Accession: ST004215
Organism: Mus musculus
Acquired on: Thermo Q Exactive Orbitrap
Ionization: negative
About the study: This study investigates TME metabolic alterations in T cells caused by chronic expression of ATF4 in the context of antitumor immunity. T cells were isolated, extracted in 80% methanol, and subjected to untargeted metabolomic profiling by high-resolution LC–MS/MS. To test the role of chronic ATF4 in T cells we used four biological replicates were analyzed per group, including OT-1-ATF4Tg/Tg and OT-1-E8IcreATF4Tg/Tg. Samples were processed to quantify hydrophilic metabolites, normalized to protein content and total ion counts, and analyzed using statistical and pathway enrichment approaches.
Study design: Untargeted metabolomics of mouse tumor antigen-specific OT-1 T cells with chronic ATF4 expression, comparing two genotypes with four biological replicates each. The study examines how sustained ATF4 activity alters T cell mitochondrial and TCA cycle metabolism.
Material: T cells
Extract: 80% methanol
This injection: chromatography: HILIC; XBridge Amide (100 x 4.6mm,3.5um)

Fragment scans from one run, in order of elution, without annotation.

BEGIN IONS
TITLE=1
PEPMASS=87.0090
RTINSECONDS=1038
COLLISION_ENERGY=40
78.7693 10
87.0089 100
END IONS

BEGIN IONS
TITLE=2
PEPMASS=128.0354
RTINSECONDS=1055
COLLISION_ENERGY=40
56.5160 4
58.3532 2
60.9834 3
62.7311 2
63.5043 2
111.3027 3
128.0354 100
END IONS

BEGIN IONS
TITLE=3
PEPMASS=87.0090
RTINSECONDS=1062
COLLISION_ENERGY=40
58.0480 9
67.3642 9
83.5069 10
87.0090 100
END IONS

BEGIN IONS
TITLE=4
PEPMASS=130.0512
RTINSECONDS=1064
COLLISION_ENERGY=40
52.9695 72
62.6637 81
69.6712 80
81.1831 78
85.0658 100
89.2820 80
101.2952 96
END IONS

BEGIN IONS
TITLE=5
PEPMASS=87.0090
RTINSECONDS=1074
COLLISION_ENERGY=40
59.0385 9
74.6113 8
75.4394 8
87.0090 100
END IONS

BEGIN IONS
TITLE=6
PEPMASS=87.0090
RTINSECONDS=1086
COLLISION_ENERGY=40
87.0090 100
END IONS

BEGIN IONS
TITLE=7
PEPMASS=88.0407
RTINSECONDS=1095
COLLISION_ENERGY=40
59.0136 6
71.0138 22
72.9932 2
85.1036 1
88.0406 100
END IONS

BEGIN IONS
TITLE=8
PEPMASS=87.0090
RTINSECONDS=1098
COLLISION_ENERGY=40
50.1723 9
68.0232 10
72.2790 8
75.2669 8
82.8666 8
87.0088 100
END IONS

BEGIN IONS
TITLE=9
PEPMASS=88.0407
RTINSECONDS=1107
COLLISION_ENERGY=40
59.0136 5
71.0139 20
72.9933 2
76.0717 1
88.0407 100
END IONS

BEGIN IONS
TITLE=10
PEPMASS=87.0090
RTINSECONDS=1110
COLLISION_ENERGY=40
57.3729 8
71.0780 8
87.0090 100
END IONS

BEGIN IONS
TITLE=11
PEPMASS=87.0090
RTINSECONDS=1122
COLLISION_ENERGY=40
50.6794 7
56.1083 8
59.4737 7
87.0089 100
END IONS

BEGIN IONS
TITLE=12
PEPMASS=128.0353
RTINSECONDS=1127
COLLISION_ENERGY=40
57.7352 3
60.7455 2
99.5124 3
117.5809 3
125.0034 3
128.0354 100
END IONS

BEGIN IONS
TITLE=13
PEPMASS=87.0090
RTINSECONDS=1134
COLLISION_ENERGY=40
66.3996 9
67.2381 9
71.4028 11
80.3555 9
87.0091 100
END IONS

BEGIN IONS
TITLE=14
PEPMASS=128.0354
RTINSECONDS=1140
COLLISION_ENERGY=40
55.4479 2
66.8636 3
79.1813 3
79.5891 3
90.1755 3
104.8273 3
121.8181 3
128.0354 100
END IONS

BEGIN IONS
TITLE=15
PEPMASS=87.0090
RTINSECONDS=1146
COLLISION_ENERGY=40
57.2460 7
69.0472 7
69.7507 8
87.0090 100
END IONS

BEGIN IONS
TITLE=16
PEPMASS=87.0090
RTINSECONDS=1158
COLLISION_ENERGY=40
56.7580 7
58.6958 7
75.5907 7
78.6923 8
87.0089 100
END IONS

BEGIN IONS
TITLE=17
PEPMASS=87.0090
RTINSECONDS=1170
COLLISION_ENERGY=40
50.4177 6
51.6823 6
60.8558 8
68.0409 8
76.8635 8
77.9185 8
87.0090 100
END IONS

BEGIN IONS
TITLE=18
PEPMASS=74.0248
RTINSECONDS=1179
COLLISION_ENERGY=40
57.9933 7
74.0248 100
END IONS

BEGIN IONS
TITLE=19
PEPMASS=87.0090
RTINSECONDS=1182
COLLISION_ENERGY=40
55.4541 9
56.3700 11
57.4392 9
57.8310 9
60.6373 12
62.5192 10
63.0284 11
67.5573 12
80.0490 11
87.0088 100
END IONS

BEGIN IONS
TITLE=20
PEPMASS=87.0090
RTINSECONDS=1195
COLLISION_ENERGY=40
64.0921 8
64.5125 8
65.5143 9
75.5252 9
87.0090 100
END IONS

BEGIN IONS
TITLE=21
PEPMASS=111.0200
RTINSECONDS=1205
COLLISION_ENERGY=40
67.0189 8
111.0200 100
END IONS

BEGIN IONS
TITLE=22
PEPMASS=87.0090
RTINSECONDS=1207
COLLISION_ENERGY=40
53.1708 7
62.5304 7
73.0680 7
74.6063 7
87.0090 100
END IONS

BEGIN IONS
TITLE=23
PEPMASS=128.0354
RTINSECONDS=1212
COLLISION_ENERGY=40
50.8881 2
55.5533 2
69.6188 3
71.0143 3
73.4043 3
83.4922 3
98.2027 3
128.0354 100
END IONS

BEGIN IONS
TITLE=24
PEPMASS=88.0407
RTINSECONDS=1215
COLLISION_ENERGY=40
59.0136 14
71.0139 36
88.0407 100
END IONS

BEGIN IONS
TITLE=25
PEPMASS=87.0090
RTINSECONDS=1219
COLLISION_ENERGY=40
53.2183 7
53.5229 9
58.3045 11
87.0090 100
END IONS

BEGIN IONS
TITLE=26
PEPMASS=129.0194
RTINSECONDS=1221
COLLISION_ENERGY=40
91.0173 98
111.9322 100
END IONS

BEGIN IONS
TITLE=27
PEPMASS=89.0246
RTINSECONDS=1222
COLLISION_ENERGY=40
80.8762 2
89.0247 100
END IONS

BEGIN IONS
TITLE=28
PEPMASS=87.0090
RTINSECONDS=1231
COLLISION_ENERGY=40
54.9933 7
58.7667 7
61.2343 8
82.9730 10
83.5905 9
87.0090 100
END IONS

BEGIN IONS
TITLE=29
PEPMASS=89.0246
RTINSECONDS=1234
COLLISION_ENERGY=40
79.2744 2
89.0246 100
END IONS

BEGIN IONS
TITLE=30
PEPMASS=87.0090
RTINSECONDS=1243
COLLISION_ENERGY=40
56.9071 9
58.4779 9
64.5694 9
75.6269 9
87.0090 100
END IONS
